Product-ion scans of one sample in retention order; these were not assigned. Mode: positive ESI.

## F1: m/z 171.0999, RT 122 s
over 70%: 171.1006
30 to 70%: 153.0917
10 to 30%: 152.0811; 125.1023; 124.0828; 93.0718; 150.0589; 106.0739
up to 10%: 109.1006; 95.0519; 96.0903; 153.0569; 135.0796; 111.0276

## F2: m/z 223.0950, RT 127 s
over 70%: 223.0921
10 to 30%: 187.1149
up to 10%: 121.0644; 207.0651; 94.0764; 159.0741; 183.0290; 109.0669; 198.9865; 148.1170; 217.0381; 165.0925; 95.0476; 215.0911

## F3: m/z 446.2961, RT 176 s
over 70%: 446.2959; 429.2677
10 to 30%: 103.0756; 430.2746; 147.1000; 177.1130
up to 10%: 133.0854; 191.1259; 89.0622; 181.0528; 251.1292; 90.0642; 221.1417; 189.1224

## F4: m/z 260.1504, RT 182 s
over 70%: 260.1504
30 to 70%: 227.1642
10 to 30%: 209.1541
up to 10%: 143.1064; 172.0621; 99.0437; 160.0615; 225.1466; 243.1252; 242.1399; 207.1376; 125.0953; 188.0547; 85.0649

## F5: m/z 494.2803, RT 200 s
over 70%: 107.0495; 315.1582; 283.1530
30 to 70%: 297.1511; 133.0654; 133.0854; 153.0559; 435.2239
10 to 30%: 165.0919; 327.2029; 479.2480; 316.1641; 177.1127; 195.1226

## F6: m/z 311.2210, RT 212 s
over 70%: 293.2130
30 to 70%: 311.2191; 275.1965; 309.1663; 127.0746; 149.0950; 125.0986; 155.1064; 127.1095
10 to 30%: 167.1426; 163.1125; 189.1324; 167.1169; 209.1156

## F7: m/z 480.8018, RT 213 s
over 70%: 133.0858
30 to 70%: 89.0599; 177.1127
10 to 30%: 479.2598; 221.1405; 131.0686; 151.0392; 480.8018; 137.0592; 231.0605; 283.1741; 472.7903; 327.2050
up to 10%: 153.0907

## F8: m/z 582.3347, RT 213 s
over 70%: 133.0884; 239.1502; 195.1238; 283.1715
30 to 70%: 285.1368; 153.0580; 371.2311; 327.2023; 177.1137; 349.1810; 393.2061; 391.2024; 337.1959; 181.0512

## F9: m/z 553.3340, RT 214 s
over 70%: 553.3357
30 to 70%: 551.3148; 133.0877; 551.2862; 184.0727
10 to 30%: 177.1143; 89.0582; 145.0864; 295.1495; 257.0820; 337.1206; 195.0659; 535.3306; 289.1090

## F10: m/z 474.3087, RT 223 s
over 70%: 103.0760; 465.7936
30 to 70%: 89.0598; 468.2758; 133.0866; 147.1003; 177.1116; 233.0791; 474.3094
10 to 30%: 249.1434; 466.2929; 117.0893; 468.7728; 265.1364

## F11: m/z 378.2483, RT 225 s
over 70%: 343.2109
30 to 70%: 378.2488
10 to 30%: 361.1826; 362.1784; 83.0498; 101.0614; 341.2395; 107.0486; 147.0778; 349.1712; 127.0718; 131.9280; 197.0950; 344.2206

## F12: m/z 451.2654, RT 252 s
over 70%: 433.2049; 451.2654
30 to 70%: 155.0704
10 to 30%: 434.2107; 217.1063; 449.2501; 173.0808; 335.1831
up to 10%: 389.1812; 431.2668; 393.2280

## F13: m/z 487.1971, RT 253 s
over 70%: 325.1431
10 to 30%: 326.1470; 261.1102
up to 10%: 485.2360; 178.0616; 177.0544; 191.0714; 185.0958; 265.1425; 107.0476

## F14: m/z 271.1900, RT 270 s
over 70%: 271.1862; 111.0803; 245.1350
30 to 70%: 147.1124; 253.1408; 121.1032; 165.0670; 219.1462; 207.1725; 138.0942; 157.0888; 169.1258; 171.0953; 151.1128

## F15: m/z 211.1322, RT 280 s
over 70%: 149.0614
30 to 70%: 211.1311
10 to 30%: 193.1240; 105.0347
up to 10%: 135.1193; 150.0621; 109.0623; 175.1074; 193.1564; 167.1122; 131.0843; 99.0449; 123.0500; 81.0770

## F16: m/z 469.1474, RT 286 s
over 70%: 469.1461
up to 10%: 467.2631; 467.2981; 233.0802; 453.2832; 227.1257; 433.2585; 435.2724; 261.1140; 466.2890; 177.1106; 133.1042; 191.1065; 423.1967

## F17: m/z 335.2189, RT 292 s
over 70%: 335.2185
up to 10%: 317.2088; 333.2005; 299.2013; 125.0963; 149.0611; 301.2174; 333.1628; 205.0825; 245.0732; 85.0724; 319.1927; 213.1329; 233.1554

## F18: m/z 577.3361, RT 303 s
over 70%: 577.3347
30 to 70%: 575.3238
10 to 30%: 227.1288; 543.3196; 541.3019; 559.3199; 335.2183; 373.2220; 363.2132; 125.0969; 463.2674; 261.1053; 399.2065
up to 10%: 279.1543

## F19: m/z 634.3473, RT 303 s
over 70%: 227.1276; 245.1396
30 to 70%: 601.3199; 631.3489; 431.2281; 213.1130; 415.2379; 632.3541; 617.3147; 619.3434; 413.2196; 167.0740; 416.2367; 177.1132

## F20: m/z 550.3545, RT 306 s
over 70%: 547.3587
30 to 70%: 548.3597; 373.2252; 533.3364; 548.2856; 227.1290; 125.0946; 515.3237; 111.0806; 245.1354; 333.1713
10 to 30%: 185.1176; 189.1092; 387.2308

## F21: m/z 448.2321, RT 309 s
over 70%: 297.1306
30 to 70%: 133.0648; 413.2530
10 to 30%: 261.1442; 298.1364; 429.2393; 151.0753; 195.1322; 227.1295; 431.2735; 430.2471; 245.1396; 411.2728; 133.1002

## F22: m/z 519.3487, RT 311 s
over 70%: 517.3121
30 to 70%: 359.2423; 501.3375
10 to 30%: 217.1472; 483.3226; 360.2521; 461.2852; 143.1064; 191.1031; 125.0951; 503.3372
up to 10%: 485.3124; 465.3053; 189.1114

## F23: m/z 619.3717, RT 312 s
over 70%: 619.3763
30 to 70%: 227.1281; 601.3566; 617.3638; 431.2635; 415.2321; 245.1371
10 to 30%: 583.3442; 413.2532; 387.2322; 189.1131; 565.3396; 395.2370; 602.3651

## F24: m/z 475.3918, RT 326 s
over 70%: 240.2315; 475.3917
10 to 30%: 241.2364; 236.1670
up to 10%: 338.3056

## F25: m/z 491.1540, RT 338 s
over 70%: 334.0952
10 to 30%: 105.0333; 475.1051; 149.0592; 335.0997
up to 10%: 160.9904; 215.0242; 476.1060; 197.0138; 285.0649; 371.0818; 389.0920; 336.0928

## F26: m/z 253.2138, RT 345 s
over 70%: 253.2136
10 to 30%: 235.1700; 85.0656
up to 10%: 111.0818; 237.1532; 227.1410; 135.1096; 121.1012; 137.1049; 235.2050; 209.0765; 191.1462; 149.0932; 225.2176

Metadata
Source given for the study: Homo sapiens
Mass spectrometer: maXis
Preparation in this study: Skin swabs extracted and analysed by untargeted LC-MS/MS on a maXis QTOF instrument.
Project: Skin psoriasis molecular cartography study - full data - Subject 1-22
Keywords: Skin, Psoriasis
MassIVE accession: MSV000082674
